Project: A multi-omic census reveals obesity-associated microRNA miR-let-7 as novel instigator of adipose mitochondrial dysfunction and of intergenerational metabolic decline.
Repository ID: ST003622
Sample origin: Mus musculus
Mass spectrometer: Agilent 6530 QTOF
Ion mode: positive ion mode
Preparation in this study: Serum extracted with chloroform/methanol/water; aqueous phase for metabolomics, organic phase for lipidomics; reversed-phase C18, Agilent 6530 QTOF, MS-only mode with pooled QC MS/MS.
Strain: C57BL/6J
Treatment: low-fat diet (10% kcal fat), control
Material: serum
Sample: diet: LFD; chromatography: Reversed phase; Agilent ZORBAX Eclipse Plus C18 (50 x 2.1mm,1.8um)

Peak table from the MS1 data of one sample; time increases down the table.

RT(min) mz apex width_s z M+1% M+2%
4.34 1002.784 1.0e3 3 2 112 -
4.34 1003.032 9.0e2 4 - - -
4.34 329.147 8.9e2 2 - - -
4.34 109.076 7.1e2 6 - - -
4.34 289.129 2.6e3 2 - - -
4.34 424.173 1.0e3 2 - - -
4.34 803.021 1.0e3 3 - - -
4.34 375.158 9.3e2 2 - - -
4.34 663.266 8.4e2 2 - - -
4.34 419.313 7.9e2 24 - - -
4.34 199.095 7.7e2 6 - - -
4.35 243.119 2.1e3 3 - - -
4.35 190.105 1.2e3 1 - - -
4.35 369.160 7.7e2 2 - - -
4.35 276.064 3.8e3 2 - - -
4.35 765.376 3.4e3 2 1 33 -
4.35 274.195 1.0e3 2 - - -
4.36 344.681 3.6e3 3 - - -
4.36 158.962 1.7e3 22 - - -
4.36 102.128 1.1e3 12 - - -
4.36 103.040 9.4e2 6 - - -
4.36 157.084 7.3e2 2 - - -
4.36 210.168 1.7e3 4 - - -
4.36 231.108 1.5e3 3 - - -
4.36 125.058 1.2e3 2 - - -
4.36 373.220 1.2e3 2 - - -
4.36 312.157 9.6e2 3 - - -
4.36 158.999 8.3e2 3 - - -
4.37 377.178 3.9e3 2 - - -
4.37 401.276 2.0e3 2 - - -
4.37 207.063 1.5e3 2 - - -
4.37 317.121 1.4e3 3 - - -
4.37 195.994 1.1e3 7 - - -
4.37 391.158 2.6e3 2 - - -
4.37 430.720 2.5e3 2 - - -
4.37 188.070 1.6e3 2 - - -
4.37 567.119 1.3e3 2 - - -
4.37 744.146 8.7e2 3 - - -
4.37 203.138 8.0e2 2 - - -
4.37 743.893 7.1e2 3 2 144 -
